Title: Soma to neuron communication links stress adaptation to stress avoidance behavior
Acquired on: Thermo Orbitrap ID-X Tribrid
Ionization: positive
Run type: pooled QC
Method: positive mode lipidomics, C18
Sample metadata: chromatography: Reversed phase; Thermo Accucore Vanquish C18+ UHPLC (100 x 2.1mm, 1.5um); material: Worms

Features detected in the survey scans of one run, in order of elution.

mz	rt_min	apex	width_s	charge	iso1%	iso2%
1030.7831	18.82	6.4e5	6	1	62	-
749.6394	18.82	4.5e5	8	-	-	-
792.7072	18.82	2.6e5	6	-	-	-
682.5978	18.85	9.8e5	8	1	46	-
1004.7674	18.85	3.4e5	11	1	60	-
938.7801	18.85	1.6e5	6	-	-	-
726.6756	18.87	1.4e6	6	1	51	-
768.7225	18.87	8.1e5	6	-	-	-
860.6759	18.87	4.7e5	8	1	60	-
740.6742	18.87	3.2e5	6	-	-	-
810.6606	18.87	2.0e5	9	-	-	-
681.6193	18.87	1.8e5	9	-	-	-
581.5502	18.90	1.7e6	6	1	40	-
668.6552	18.90	1.2e6	6	1	50	-
603.5322	18.90	5.8e5	6	-	-	-
639.6027	18.90	5.8e5	6	-	-	-
624.5925	18.90	3.3e5	6	-	-	-
904.7598	18.90	2.5e5	14	1	62	-
926.7807	18.90	1.8e5	11	-	-	-
772.6447	18.93	3.4e5	12	1	64	-
638.6083	18.93	2.5e5	8	-	-	-
886.6916	18.95	1.1e6	6	1	64	24
914.7225	18.95	4.2e5	5	1	62	-
762.6608	18.98	8.2e5	9	1	54	-
734.6291	19.00	1.7e6	12	1	49	-
990.7544	19.00	1.3e6	5	-	-	-
650.6447	19.00	8.5e5	6	-	-	-
968.6819	19.00	2.9e5	6	-	-	-
804.7073	19.00	2.0e5	9	-	-	-
739.5847	19.00	1.7e5	11	-	-	-
700.6236	19.03	8.5e5	8	1	44	-
728.6551	19.03	3.8e5	6	-	-	-
848.6760	19.03	2.3e5	15	1	80	-
830.6633	19.03	2.2e5	8	1	44	-
913.7679	19.03	1.6e5	14	-	-	-
875.7535	19.03	1.5e5	41	-	-	-
825.6865	19.05	1.4e6	6	1	72	22
712.6811	19.05	8.6e5	6	-	-	-
609.5815	19.05	8.3e5	6	-	-	-
792.7072	19.05	6.7e5	6	1	53	-
1018.7831	19.05	5.5e5	6	1	65	30
838.6821	19.05	4.4e5	6	-	-	-
727.5844	19.05	4.1e5	6	-	-	-
912.7070	19.05	4.0e5	11	1	67	-
802.6104	19.05	3.7e5	5	1	69	-
806.7230	19.05	2.7e5	5	-	-	-
631.5635	19.05	2.3e5	12	-	-	-
339.2892	19.05	1.6e5	18	-	-	-
688.6235	19.08	4.8e5	6	-	-	-
918.7748	19.08	2.6e5	17	1	58	-
781.4588	19.10	8.9e5	6	-	-	-
724.6451	19.10	7.3e5	11	1	53	-
766.6914	19.10	3.6e5	6	1	49	-
753.6961	19.10	3.1e5	6	-	-	-
701.5685	19.10	2.2e5	8	-	-	-
780.7068	19.10	1.9e5	6	-	-	-
362.2537	19.10	1.6e5	224	-	-	-
642.6028	19.13	8.9e5	6	1	52	-
874.6915	19.13	6.0e5	14	1	66	-
607.5654	19.13	5.9e5	5	-	-	-
647.5582	19.13	3.9e5	6	-	-	-
702.6366	19.15	8.6e5	6	1	50	-
812.6544	19.15	8.3e5	6	1	72	-
628.5873	19.15	5.9e5	6	-	-	-
725.7126	19.15	5.5e5	6	1	47	-
864.7647	19.15	4.6e5	11	1	68	-
767.7591	19.15	3.4e5	6	-	-	-
683.6753	19.15	2.8e5	5	-	-	-
810.6596	19.15	2.5e5	9	-	-	-
836.6758	19.15	2.2e5	15	1	53	-
840.6856	19.15	1.9e5	12	-	-	-
674.6444	19.18	5.5e5	6	1	46	-
760.6446	19.18	5.2e5	21	1	56	-
702.6756	19.18	3.1e5	6	-	-	-
596.5974	19.18	2.2e5	9	-	-	-
744.7226	19.18	1.9e5	6	1	71	-
712.6810	19.20	1.7e6	6	1	48	13
626.6081	19.20	5.8e5	6	-	-	-
782.6446	19.20	2.9e5	6	-	-	-
862.6917	19.23	6.0e5	8	1	59	-
856.6790	19.23	3.5e5	8	1	65	-
727.5847	19.25	4.5e5	8	1	52	-
792.7074	19.25	3.9e5	9	-	-	-
966.7504	19.28	7.0e5	12	1	67	26
901.7682	19.28	2.3e5	9	-	-	-
943.6783	19.28	2.0e5	6	-	-	-
979.7508	19.28	1.5e5	6	-	-	-
776.6762	19.31	1.7e6	6	1	51	14
753.5997	19.31	4.5e5	6	-	-	-
818.7230	19.31	2.8e5	8	1	65	-
906.7749	19.31	2.3e5	18	1	65	-
789.6724	19.31	2.2e5	8	-	-	-
917.7416	19.31	1.4e5	6	-	-	-
710.6292	19.33	1.6e6	9	1	49	10
784.7182	19.33	1.5e6	5	1	59	-
719.5947	19.33	7.5e5	6	-	-	-
738.6601	19.33	7.3e5	9	1	44	-
798.6605	19.33	4.2e5	11	1	55	-
992.7699	19.36	6.9e5	5	1	62	24
698.6315	19.36	2.8e5	6	-	-	-
684.6133	19.36	2.4e5	6	-	-	-
920.7904	19.36	2.3e5	14	1	48	-
780.7075	19.36	2.2e5	11	1	53	-
715.5857	19.36	1.9e5	8	-	-	-
969.6943	19.36	1.8e5	12	-	-	-
813.6797	19.36	1.7e5	9	-	-	-
824.6761	19.38	7.2e5	8	1	66	-
676.6599	19.38	6.5e5	6	-	-	-
862.7491	19.38	4.3e5	12	1	64	-
1008.7987	19.38	4.2e5	9	1	82	-
852.7074	19.38	3.0e5	8	1	47	-
812.7334	19.38	2.0e5	8	-	-	-
1056.2960	19.38	1.9e5	6	-	-	-
957.8307	19.38	1.6e5	12	-	-	-
890.7804	19.41	1.3e6	9	1	64	-
928.7378	19.41	5.9e5	8	1	57	-
926.7230	19.41	5.5e5	6	1	47	-
928.7963	19.41	4.6e5	11	1	60	-
848.7329	19.41	2.2e5	14	1	57	-
983.7866	19.41	2.1e5	15	-	-	-
728.6907	19.41	1.8e5	9	-	-	-
662.6446	19.43	7.4e5	8	1	45	-
786.6604	19.43	6.1e5	24	1	55	-
732.7224	19.43	4.1e5	6	1	56	-
700.6597	19.43	4.1e5	6	1	40	-
690.6761	19.43	3.2e5	11	1	49	-
874.7491	19.43	2.4e5	52	-	-	-
833.5845	19.43	2.1e5	6	-	-	-
870.6946	19.43	1.5e5	6	-	-	-
896.7489	19.46	8.9e5	6	1	90	40
868.7172	19.46	8.3e5	6	1	60	-
652.6601	19.46	7.5e5	9	1	41	-
855.7069	19.46	3.6e5	6	-	-	-
1032.7987	19.48	9.1e5	8	1	86	37
850.6915	19.48	6.1e5	14	1	65	-
914.7805	19.48	4.3e5	49	1	81	-
664.6241	19.48	4.2e5	8	1	52	-
692.6547	19.48	1.5e5	6	-	-	-
964.7388	19.51	1.6e6	6	1	68	-
982.7829	19.51	2.3e5	12	-	-	-
932.7906	19.51	2.2e5	21	1	62	-
886.7492	19.51	1.8e5	30	1	58	-
664.6602	19.53	1.1e6	6	-	-	-
844.6783	19.53	2.6e5	6	-	-	-
726.6968	19.56	1.5e6	6	1	48	-
774.6604	19.56	8.9e5	17	1	55	-
813.6797	19.56	5.6e5	9	-	-	-
753.5997	19.56	2.4e5	6	-	-	-
702.6393	19.56	1.6e5	8	-	-	-
876.7072	19.58	1.7e6	11	1	65	-
838.6915	19.58	1.2e6	11	-	-	-
904.7960	19.58	1.0e6	17	1	67	-
698.6291	19.58	2.9e5	6	-	-	-
718.6708	19.61	1.2e6	6	1	56	-
760.7176	19.61	8.2e5	5	-	-	-
806.7231	19.61	7.3e5	9	1	53	-
650.6446	19.61	6.0e5	6	-	-	-
878.7806	19.61	6.0e5	11	-	-	-
741.6002	19.61	5.2e5	9	1	43	-
678.6753	19.61	4.5e5	14	-	-	-
820.7387	19.61	4.4e5	12	-	-	-
774.7331	19.61	2.5e5	6	-	-	-
850.7490	19.61	2.2e5	46	1	77	-
919.6781	19.61	1.8e5	9	-	-	-
800.6760	19.64	1.5e6	12	1	59	-
726.6759	19.64	1.2e6	6	1	51	-
752.6765	19.64	1.1e6	9	1	56	-
916.7961	19.64	6.9e5	12	-	-	-
888.7647	19.64	6.4e5	9	1	70	-
754.7069	19.64	5.6e5	6	-	-	-
794.7231	19.64	4.5e5	8	1	50	-
729.6003	19.64	2.6e5	9	-	-	-
852.7642	19.64	1.9e5	9	1	71	-
996.7986	19.66	7.6e5	8	1	57	19
684.6132	19.66	2.2e5	9	-	-	-
1083.9041	19.66	1.5e5	9	-	-	-
968.7698	19.69	1.6e6	6	1	71	40
760.7538	19.69	1.2e6	6	1	57	-
717.6866	19.69	1.0e6	5	-	-	-
659.6336	19.69	7.7e5	6	-	-	-
626.6081	19.69	4.2e5	9	1	46	-
696.6862	19.69	3.7e5	11	1	44	-
900.7651	19.69	3.1e5	35	-	-	-
654.6399	19.69	2.9e5	9	-	-	-
926.7802	19.69	2.8e5	17	1	79	-
865.7678	19.69	2.8e5	12	-	-	-
609.5814	19.69	2.8e5	11	-	-	-
946.8064	19.69	1.9e5	14	1	80	-
858.6944	19.71	4.6e5	6	1	51	-
832.7387	19.74	1.2e6	6	1	66	-
767.6155	19.74	9.9e5	6	1	48	-
679.6794	19.74	2.7e5	14	-	-	-
896.7694	19.74	1.5e5	6	-	-	-
930.7535	19.76	1.5e6	9	1	57	21
902.7801	19.76	9.1e5	12	1	62	-
876.7646	19.76	5.4e5	41	1	56	-
728.6550	19.76	4.0e5	6	-	-	-
866.7804	19.76	3.9e5	6	1	56	-
652.6239	19.76	2.5e5	11	1	55	-
864.7072	19.79	1.4e6	15	1	62	-
